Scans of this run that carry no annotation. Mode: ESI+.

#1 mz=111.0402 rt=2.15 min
97.030 ... 100
88.022 ... 93
87.006 ... 81
74.975 ... 64
100.021 ... 32

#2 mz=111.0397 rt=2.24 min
99.016 ... 100
97.028 ... 92
79.016 ... 65
108.020 ... 41
107.024 ... 33
88.023 ... 23
88.088 ... 16
88.117 ... 12
91.021 ... 11
109.109 ... 6

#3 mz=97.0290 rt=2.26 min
88.025 ... 100

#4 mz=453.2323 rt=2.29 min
453.230 ... 100
414.862 ... 5
433.872 ... 4
365.017 ... 3
444.848 ... 3
432.873 ... 3
130.158 ... 3
287.833 ... 3
351.357 ... 3
416.867 ... 3
357.865 ... 3
369.807 ... 3
365.154 ... 3
331.843 ... 2
450.888 ... 2
378.858 ... 2
428.859 ... 2
431.872 ... 2
406.173 ... 2
360.853 ... 2
380.847 ... 2
388.844 ... 2

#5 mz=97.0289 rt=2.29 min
97.008 ... 100

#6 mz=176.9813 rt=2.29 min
176.981 ... 100
140.959 ... 41
115.967 ... 24
130.969 ... 21
144.047 ... 18
161.011 ... 18
156.960 ... 17
158.982 ... 16
97.990 ... 14
139.953 ... 12
158.105 ... 9

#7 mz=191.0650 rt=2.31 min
191.066 ... 100
174.987 ... 9
160.040 ... 8
174.969 ... 8
124.004 ... 8
146.039 ... 7
162.009 ... 7
171.958 ... 7
102.968 ... 7
138.038 ... 6
84.958 ... 6
179.000 ... 6
149.943 ... 5
173.008 ... 5
97.992 ... 5
125.976 ... 4
163.059 ... 1

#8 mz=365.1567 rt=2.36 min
365.151 ... 100
321.119 ... 36
354.930 ... 36
296.839 ... 31
260.859 ... 29
303.080 ... 28
346.814 ... 25
348.850 ... 23
238.893 ... 19
329.024 ... 18
285.070 ... 17
322.125 ... 17
343.883 ... 17
308.911 ... 15
363.166 ... 14
226.093 ... 13
340.978 ... 9
168.041 ... 6

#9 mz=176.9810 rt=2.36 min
176.982 ... 100
115.968 ... 14
159.971 ... 13
157.978 ... 12
167.003 ... 12
158.973 ... 11
141.957 ... 11
97.959 ... 9
174.983 ... 8
124.974 ... 8
148.042 ... 2

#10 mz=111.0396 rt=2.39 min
97.029 ... 100
88.025 ... 90
99.017 ... 73
87.003 ... 61
88.049 ... 42

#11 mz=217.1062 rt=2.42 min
217.104 ... 100
198.962 ... 19
191.944 ... 15
193.953 ... 15
192.990 ... 11
171.031 ... 10
198.003 ... 10
162.010 ... 10
84.959 ... 10
174.996 ... 10
197.994 ... 8
215.058 ... 7
175.996 ... 7
200.994 ... 6
188.971 ... 2

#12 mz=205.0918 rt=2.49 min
205.091 ... 100
183.078 ... 20
161.064 ... 18
189.040 ... 8
188.975 ... 3
139.055 ... 3
140.959 ... 2
177.013 ... 2
178.951 ... 2
165.946 ... 2
175.929 ... 2
186.944 ... 2
185.977 ... 2
101.007 ... 2
167.020 ... 2
156.061 ... 2
185.073 ... 2
174.072 ... 2
170.963 ... 2
170.976 ... 2
133.090 ... 1
198.201 ... 1

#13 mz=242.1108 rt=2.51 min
242.110 ... 100
220.099 ... 17
167.065 ... 16
239.937 ... 10
145.052 ... 9
211.096 ... 8
176.070 ... 7
196.917 ... 7
191.070 ... 6
189.080 ... 6
232.935 ... 6
221.073 ... 5
123.038 ... 5
223.054 ... 5
207.060 ... 5
176.902 ... 4
234.937 ... 4
185.901 ... 4
224.942 ... 4
145.022 ... 4
212.005 ... 4
207.149 ... 3

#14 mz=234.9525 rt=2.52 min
234.952 ... 100
216.938 ... 22
207.053 ... 9
166.932 ... 7
196.915 ... 6
180.900 ... 5
198.991 ... 3
191.021 ... 3
115.130 ... 2
232.783 ... 1

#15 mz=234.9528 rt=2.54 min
234.954 ... 100
216.937 ... 19
198.931 ... 18
225.068 ... 9
216.975 ... 8
226.881 ... 2

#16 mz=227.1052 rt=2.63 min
227.106 ... 100
166.965 ... 33
145.078 ... 31
184.970 ... 27
135.116 ... 24
208.946 ... 24
209.951 ... 23
205.095 ... 18
162.997 ... 18
210.168 ... 17
191.936 ... 11

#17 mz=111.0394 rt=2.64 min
97.030 ... 100
88.024 ... 89
108.019 ... 67
109.036 ... 65
105.013 ... 50

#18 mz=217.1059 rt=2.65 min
217.105 ... 100
152.952 ... 8
188.969 ... 8
198.998 ... 7
172.912 ... 6
198.958 ... 5
215.088 ... 4
200.946 ... 3
197.944 ... 2
180.945 ... 1

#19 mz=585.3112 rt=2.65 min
585.309 ... 100
523.289 ... 19
524.281 ... 16
566.804 ... 11
473.853 ... 10
565.038 ... 10
446.785 ... 9
400.210 ... 8
274.909 ... 8
583.299 ... 8
547.769 ... 8
237.041 ... 7
316.345 ... 7
426.400 ... 7
488.830 ... 7
232.932 ... 7
278.161 ... 7
507.817 ... 7
469.823 ... 6
420.832 ... 6
479.320 ... 6
550.758 ... 6

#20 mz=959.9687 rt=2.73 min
959.961 ... 100
958.016 ... 14
440.088 ... 8
840.878 ... 8
886.584 ... 7
530.789 ... 7
864.177 ... 7
822.644 ... 7
321.927 ... 7
751.821 ... 6
894.649 ... 6
425.819 ... 5
664.063 ... 5
957.905 ... 5
629.261 ... 5
769.670 ... 5
916.125 ... 5
934.108 ... 5
903.147 ... 4
882.344 ... 4
768.742 ... 4
922.089 ... 4

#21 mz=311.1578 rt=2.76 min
311.158 ... 100
294.915 ... 33
258.895 ... 28
288.126 ... 15
232.897 ... 15
261.902 ... 13
293.296 ... 13
215.876 ... 13
220.096 ... 12
309.155 ... 12
259.109 ... 12
280.945 ... 11
282.922 ... 10
133.086 ... 10
308.904 ... 10
193.954 ... 10
279.916 ... 10
245.156 ... 9
193.065 ... 8
295.156 ... 8
237.198 ... 7
263.103 ... 7

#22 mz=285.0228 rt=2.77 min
156.015 ... 100
233.898 ... 58
177.115 ... 49
260.913 ... 39
264.135 ... 38
265.146 ... 38
267.784 ... 38
255.152 ... 37
254.939 ... 37
227.890 ... 36
278.920 ... 35
217.889 ... 35
266.956 ... 34
157.019 ... 31
269.920 ... 31
111.044 ... 28
182.052 ... 22
145.074 ... 20
149.093 ... 20
205.001 ... 19
283.120 ... 18
206.919 ... 10

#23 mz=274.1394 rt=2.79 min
274.143 ... 100
236.952 ... 26
272.131 ... 24
89.067 ... 19
176.091 ... 17
110.048 ... 13
206.896 ... 13
254.908 ... 13
185.073 ... 12
234.962 ... 12
257.100 ... 12
233.902 ... 11
268.956 ... 11
254.964 ... 11
151.097 ... 11
228.119 ... 10
193.060 ... 10
219.037 ... 9
237.053 ... 9
123.119 ... 9
259.065 ... 9
263.104 ... 8

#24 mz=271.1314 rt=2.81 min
271.130 ... 100
252.964 ... 39
249.116 ... 21
216.942 ... 15
234.952 ... 13
233.073 ... 8
251.081 ... 8
224.905 ... 7
198.926 ... 6
227.104 ... 5
197.061 ... 4
216.908 ... 4
205.090 ... 4
254.034 ... 4
219.102 ... 4
253.913 ... 4
174.076 ... 4
252.993 ... 4
255.114 ... 4
187.028 ... 3
245.078 ... 3
200.980 ... 3

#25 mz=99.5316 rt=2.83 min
88.024 ... 100
99.532 ... 79
97.531 ... 28
79.518 ... 23
81.521 ... 22
97.023 ... 21
90.528 ... 18
77.587 ... 17
79.151 ... 10
88.771 ... 8
88.438 ... 5
79.222 ... 5

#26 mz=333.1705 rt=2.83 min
333.172 ... 100
331.162 ... 16
296.910 ... 5
313.937 ... 5
323.017 ... 5
331.666 ... 5
273.891 ... 5
313.947 ... 5
245.860 ... 4
272.890 ... 4
171.065 ... 4
330.894 ... 4
160.072 ... 4
330.933 ... 4
237.996 ... 4
168.076 ... 3
237.114 ... 3
292.894 ... 3
259.892 ... 3
251.154 ... 3
312.933 ... 3
257.126 ... 3

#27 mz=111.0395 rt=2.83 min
88.023 ... 100
99.013 ... 36
101.861 ... 7

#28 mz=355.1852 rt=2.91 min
355.183 ... 100
290.896 ... 7
292.904 ... 5
272.886 ... 5
308.898 ... 4
279.014 ... 3
353.184 ... 3
192.077 ... 3
139.114 ... 3
343.379 ... 3
282.855 ... 3
294.999 ... 2
299.907 ... 2
306.905 ... 2
329.893 ... 2
317.869 ... 2
337.029 ... 2
236.995 ... 2
336.911 ... 2
341.027 ... 2
241.067 ... 2
353.239 ... 2

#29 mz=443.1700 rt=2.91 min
443.169 ... 100
262.920 ... 22
367.872 ... 16
435.734 ... 15
375.393 ... 14
428.838 ... 14
189.071 ... 14
313.890 ... 13
340.847 ... 13
407.200 ... 12
237.855 ... 12
271.931 ... 12
369.371 ... 12
400.848 ... 12
333.826 ... 12
358.910 ... 11
319.879 ... 10
253.910 ... 10
252.949 ... 9
368.324 ... 9
397.860 ... 9
405.340 ... 9

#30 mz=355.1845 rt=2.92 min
355.181 ... 100
352.913 ... 22
308.909 ... 21
294.865 ... 17
333.101 ... 13
310.899 ... 13
185.008 ... 12
272.891 ... 12
349.874 ... 12
264.842 ... 12
277.333 ... 11
317.860 ... 11
333.296 ... 10
267.883 ... 9
320.878 ... 9
321.096 ... 9
352.674 ... 9
336.876 ... 9
282.882 ... 8
331.208 ... 8
337.907 ... 8
338.912 ... 8

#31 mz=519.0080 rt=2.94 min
507.499 ... 100
498.489 ... 74
516.505 ... 17
355.024 ... 17
401.845 ... 17
410.830 ... 17
428.109 ... 17
458.334 ... 17
449.845 ... 16
454.923 ... 16
461.981 ... 15
323.891 ... 14
356.909 ... 13
380.803 ... 13
451.944 ... 13
502.042 ... 13
175.988 ... 13
507.982 ... 13
315.956 ... 13
248.926 ... 13
250.914 ... 12
459.838 ... 12

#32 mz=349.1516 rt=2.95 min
326.148 ... 100
277.095 ... 33
189.045 ... 18
251.078 ... 17
349.147 ... 14
326.651 ... 13
207.054 ... 11
233.072 ... 9
296.874 ... 9
259.089 ... 8
307.872 ... 7
327.169 ... 7
294.915 ... 7
161.063 ... 6
322.139 ... 6
295.101 ... 6
281.091 ... 6
303.113 ... 6
321.120 ... 5
335.324 ... 5
306.910 ... 5
252.084 ... 5

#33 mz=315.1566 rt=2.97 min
315.157 ... 100
233.071 ... 28
293.143 ... 26
295.909 ... 14
312.928 ... 11
204.877 ... 10
85.103 ... 10
259.889 ... 10
296.920 ... 9
212.071 ... 9
287.148 ... 9
275.081 ... 8
179.064 ... 8
290.919 ... 8
193.044 ... 8
252.880 ... 8
267.087 ... 8
276.909 ... 7
259.082 ... 7
224.887 ... 7
313.223 ... 7
200.117 ... 6

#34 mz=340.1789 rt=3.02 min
340.178 ... 100
338.166 ... 3
133.084 ... 2
338.672 ... 2
89.060 ... 2
193.066 ... 1
90.064 ... 1
337.666 ... 1
310.898 ... 1
298.086 ... 1
135.089 ... 1
221.140 ... 1
241.933 ... 1
220.110 ... 1
177.106 ... 1
281.914 ... 1
89.080 ... 1
254.871 ... 1
232.936 ... 1
301.889 ... 1
242.895 ... 1
144.075 ... 1

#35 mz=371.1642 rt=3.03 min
348.162 ... 100
348.665 ... 29
277.097 ... 25
251.083 ... 15
207.055 ... 13
337.677 ... 13
233.066 ... 12
189.042 ... 11
326.170 ... 8
349.661 ... 8
252.083 ... 7
348.774 ... 7
328.870 ... 7
349.170 ... 7
349.084 ... 7
295.844 ... 6
321.120 ... 6
340.184 ... 6
245.866 ... 6
257.084 ... 6
325.142 ... 6
255.883 ... 6

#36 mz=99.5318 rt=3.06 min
97.028 ... 100
88.024 ... 60
79.017 ... 51
78.000 ... 18
91.026 ... 17
81.009 ... 16
85.008 ... 11
81.941 ... 11
88.972 ... 4

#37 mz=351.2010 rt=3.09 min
133.087 ... 100
89.059 ... 95
166.090 ... 49
175.096 ... 37
221.139 ... 32
349.182 ... 26
239.147 ... 23
144.074 ... 21
331.387 ... 18
188.109 ... 17
210.116 ... 15
331.885 ... 14
327.880 ... 14
117.089 ... 13
90.060 ... 13
328.206 ... 13
215.921 ... 13
220.085 ... 13
322.882 ... 13
338.363 ... 12
349.102 ... 12
261.137 ... 12

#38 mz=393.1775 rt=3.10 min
370.172 ... 100
370.678 ... 33
233.073 ... 30
251.080 ... 27
207.054 ... 19
362.198 ... 16
371.171 ... 15
393.181 ... 14
359.189 ... 9
362.690 ... 8
310.155 ... 8
354.878 ... 8
371.682 ... 7
314.855 ... 7
373.864 ... 7
277.100 ... 7
304.129 ... 7
338.886 ... 6
348.151 ... 6
360.714 ... 6
372.157 ... 6
189.037 ... 6

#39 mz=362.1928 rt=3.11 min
362.191 ... 100
317.847 ... 12
306.158 ... 12
321.866 ... 10
353.887 ... 9
188.102 ... 9
263.913 ... 9
237.062 ... 9
302.207 ... 8
352.392 ... 8
340.890 ... 7
134.080 ... 7
305.141 ... 7
230.948 ... 7
281.092 ... 7
307.118 ... 7
319.390 ... 7
349.906 ... 6
157.089 ... 6
338.896 ... 6
296.894 ... 5
303.170 ... 5

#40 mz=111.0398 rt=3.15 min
88.026 ... 100
79.019 ... 98
91.029 ... 35
87.003 ... 30
109.003 ... 25
90.947 ... 25
96.011 ... 14

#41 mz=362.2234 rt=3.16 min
133.086 ... 100
89.061 ... 70
199.122 ... 25
177.108 ... 21
223.153 ... 14
90.070 ... 12
151.095 ... 12
292.895 ... 11
310.198 ... 11
326.369 ... 10
248.152 ... 9
360.021 ... 9
318.200 ... 9
342.271 ... 9
181.046 ... 8
300.859 ... 8
331.059 ... 8
296.882 ... 8
346.382 ... 8
245.919 ... 7
332.897 ... 7
343.997 ... 6

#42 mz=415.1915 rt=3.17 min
392.189 ... 100
392.688 ... 35
207.054 ... 28
233.069 ... 26
393.198 ... 20
251.075 ... 20
396.876 ... 17
189.041 ... 14
370.174 ... 9
350.863 ... 8
394.862 ... 7
321.121 ... 7
391.862 ... 6
359.180 ... 6
368.880 ... 6
398.868 ... 6
366.153 ... 6
368.897 ... 6
386.892 ... 6
336.919 ... 6
338.087 ... 6
252.082 ... 5

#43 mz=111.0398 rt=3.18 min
88.023 ... 100
87.000 ... 28
99.016 ... 25
79.019 ... 25
97.030 ... 25
105.012 ... 25
96.010 ... 22
106.069 ... 14
90.967 ... 3

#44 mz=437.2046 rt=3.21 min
414.201 ... 100
414.700 ... 44
251.081 ... 29
233.070 ... 20
277.095 ... 16
207.054 ... 14
415.203 ... 12
370.171 ... 11
189.043 ... 10
403.207 ... 10
392.189 ... 7
403.715 ... 6
303.114 ... 6
321.119 ... 5
435.193 ... 4
348.162 ... 4
326.148 ... 4
406.221 ... 4
416.207 ... 4
145.018 ... 3
231.052 ... 3
252.086 ... 3

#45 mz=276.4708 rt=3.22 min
174.069 ... 100
266.952 ... 92
220.014 ... 77
274.935 ... 67
230.938 ... 60
218.098 ... 59
234.945 ... 54
248.942 ... 53
251.079 ... 53
212.918 ... 52
152.058 ... 51
224.905 ... 51
269.923 ... 51
210.897 ... 47
196.091 ... 37
255.074 ... 32
189.099 ... 31
205.034 ... 30
272.879 ... 29
254.103 ... 28
255.156 ... 26
234.075 ... 26

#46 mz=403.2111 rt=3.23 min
403.211 ... 100
133.086 ... 25
177.114 ... 22
221.134 ... 11
262.130 ... 11
277.091 ... 10
386.889 ... 10
155.097 ... 10
395.349 ... 10
327.196 ... 10
332.848 ... 9
401.220 ... 9
395.721 ... 9
145.014 ... 9
234.084 ... 8
349.161 ... 8
240.116 ... 8
297.021 ... 7
391.867 ... 7
233.078 ... 7
293.876 ... 7
107.074 ... 7

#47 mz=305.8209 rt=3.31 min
305.819 ... 100
251.079 ... 14
277.095 ... 11
196.085 ... 11
207.055 ... 9
233.071 ... 9
189.042 ... 5
262.122 ... 5
174.075 ... 4
218.097 ... 4
219.109 ... 3
227.100 ... 3
240.117 ... 3
303.112 ... 2
229.095 ... 2
280.094 ... 2
205.090 ... 2
294.142 ... 2
183.956 ... 2
249.115 ... 2
278.097 ... 2
152.059 ... 2

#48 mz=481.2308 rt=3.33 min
458.729 ... 100
458.230 ... 75
207.052 ... 41
251.084 ... 40
233.074 ... 30
447.732 ... 29
464.879 ... 28
460.229 ... 25
447.231 ... 22
392.185 ... 22
446.871 ... 22
444.817 ... 21
436.211 ... 20
414.215 ... 20
410.845 ... 20
428.849 ... 19
459.231 ... 19
481.231 ... 18
450.241 ... 18
368.887 ... 17
350.875 ... 16
472.257 ... 14

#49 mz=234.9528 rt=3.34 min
234.951 ... 100
230.939 ... 18
164.925 ... 15
216.938 ... 12
198.929 ... 10
168.061 ... 10
212.953 ... 10
221.927 ... 10
191.094 ... 8
206.997 ... 8
182.913 ... 6
164.115 ... 6
148.994 ... 5

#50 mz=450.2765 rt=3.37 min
133.086 ... 100
89.060 ... 67
177.112 ... 50
134.088 ... 16
327.201 ... 15
239.146 ... 12
155.098 ... 11
432.869 ... 9
368.877 ... 9
133.112 ... 8
414.867 ... 8
107.067 ... 8
283.179 ... 8
371.224 ... 7
438.838 ... 7
309.191 ... 7
450.278 ... 7
265.169 ... 6
90.066 ... 6
430.882 ... 6
102.070 ... 6
199.127 ... 6

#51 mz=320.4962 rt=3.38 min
233.068 ... 100
240.109 ... 89
259.084 ... 87
196.088 ... 86
255.867 ... 61
303.113 ... 58
302.048 ... 48
193.062 ... 46
262.120 ... 41
241.934 ... 41
261.917 ... 41
262.916 ... 38
97.068 ... 37
174.075 ... 37
300.921 ... 37
232.937 ... 37
286.177 ... 37
253.905 ... 36
315.159 ... 36
258.909 ... 35
227.108 ... 33
255.069 ... 32

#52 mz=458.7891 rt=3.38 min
133.086 ... 100
89.060 ... 72
210.116 ... 43
177.110 ... 37
283.175 ... 20
428.837 ... 19
417.171 ... 17
265.180 ... 16
349.177 ... 16
221.142 ... 14
370.879 ... 14
453.508 ... 14
188.101 ... 13
243.156 ... 13
450.785 ... 13
331.172 ... 13
368.868 ... 13
370.385 ... 13
275.856 ... 12
393.737 ... 12
390.044 ... 11
339.152 ... 11

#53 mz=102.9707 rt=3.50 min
84.961 ... 100
88.028 ... 31
102.971 ... 29
97.029 ... 23
90.023 ... 18

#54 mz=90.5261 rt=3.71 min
88.524 ... 100
79.017 ... 42

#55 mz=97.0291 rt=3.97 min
97.008 ... 100
96.991 ... 19

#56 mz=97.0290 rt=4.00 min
78.996 ... 100

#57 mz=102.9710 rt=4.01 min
84.959 ... 100
88.027 ... 36
97.027 ... 22
102.970 ... 18
79.017 ... 18
80.034 ... 15

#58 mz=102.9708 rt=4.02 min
84.960 ... 100
102.971 ... 60
99.529 ... 28
81.522 ... 25

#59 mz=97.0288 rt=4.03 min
78.998 ... 100

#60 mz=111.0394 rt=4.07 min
100.031 ... 100
97.028 ... 88
87.001 ... 44
108.019 ... 32
79.017 ... 23
99.055 ... 11
98.984 ... 6
94.067 ... 4

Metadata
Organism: Homo sapiens
Instrument: maXis
Extract: ethanol-water 1:1
Method: C18 reverse phase, ESI positive, maXis
Material: facial skin swab
Clinical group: healthy
Project: Shiseido skin samples
Keywords: skin, beauty products
